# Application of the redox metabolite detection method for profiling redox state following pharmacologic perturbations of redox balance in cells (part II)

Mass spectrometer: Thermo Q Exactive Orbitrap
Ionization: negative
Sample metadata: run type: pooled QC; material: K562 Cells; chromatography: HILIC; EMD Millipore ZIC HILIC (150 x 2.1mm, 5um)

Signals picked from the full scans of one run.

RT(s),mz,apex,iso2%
307,114.936,9.0e4,-
307,139.938,6.2e4,-
307,135.068,3.8e4,-
307,190.062,3.5e4,-
307,243.160,2.8e4,-
307,442.966,2.7e4,-
309,122.036,1.1e5,-
309,156.943,7.5e4,-
309,201.078,3.9e4,-
309,113.025,3.8e4,-
309,150.002,3.3e4,-
309,212.075,3.0e4,-
309,213.150,2.9e4,-
311,91.040,6.6e4,-
311,132.930,6.4e4,-
311,116.935,6.1e4,-
311,188.093,4.7e4,-
311,427.308,4.3e4,-
311,242.104,3.6e4,-
311,224.931,3.4e4,-
311,153.092,3.2e4,-
311,628.878,3.1e4,-
311,230.105,3.0e4,-
311,243.125,2.8e4,-
311,112.999,2.6e4,-
313,116.035,5.3e4,-
313,138.942,5.0e4,-
313,113.061,4.2e4,-
313,187.062,3.8e4,-
313,92.025,3.4e4,-
313,263.023,2.9e4,-
313,113.036,2.8e4,-
313,393.958,2.8e4,-
313,244.986,2.7e4,-
315,167.058,1.2e5,-
315,156.943,8.7e4,-
315,152.036,7.2e4,-
315,207.139,6.6e4,-
315,175.063,5.1e4,-
315,173.119,4.4e4,-
315,151.052,4.4e4,-
315,189.078,4.2e4,-
315,141.092,3.7e4,-
315,173.046,3.6e4,-
315,260.129,3.5e4,-
315,225.150,3.0e4,-
315,243.160,2.8e4,-
315,166.062,2.6e4,-
318,89.001,8.1e4,-
318,562.906,5.3e4,-
318,201.114,5.1e4,-
318,199.134,5.0e4,-
318,125.900,4.3e4,-
318,223.134,3.3e4,-
318,269.213,3.3e4,-
318,80.012,3.1e4,-
318,290.903,3.1e4,-
318,400.869,2.9e4,-
318,200.094,2.8e4,-
320,89.047,1.4e5,-
320,185.082,7.3e4,-
320,172.958,6.8e4,-
320,89.033,6.3e4,-
320,134.036,6.2e4,-
320,114.020,5.8e4,-
320,133.087,5.1e4,-
320,173.083,4.8e4,-
320,112.040,4.6e4,-
320,248.070,4.2e4,-
320,221.155,4.1e4,-
320,262.908,3.4e4,-
320,131.071,3.1e4,-
320,234.150,3.1e4,-
320,227.094,3.1e4,-
320,298.047,3.0e4,-
320,257.116,2.9e4,-
320,336.000,2.9e4,-
320,240.029,2.9e4,-
320,270.976,2.7e4,-
320,280.237,2.7e4,-
320,241.121,2.7e4,-
320,270.028,2.6e4,-
321,283.164,1.3e5,-
322,71.014,1.7e5,-
322,89.002,1.6e5,-
322,170.997,1.4e5,-
322,137.105,1.4e5,-
322,194.906,1.2e5,-
322,114.936,1.1e5,-
322,89.019,9.5e4,-
322,144.111,8.4e4,-
322,236.125,7.2e4,-
322,221.013,6.9e4,-
322,253.145,6.2e4,-
322,215.065,6.1e4,-
322,115.004,5.9e4,-
322,85.004,5.9e4,-
322,166.958,5.6e4,-
322,183.103,5.3e4,-
322,92.022,5.3e4,-
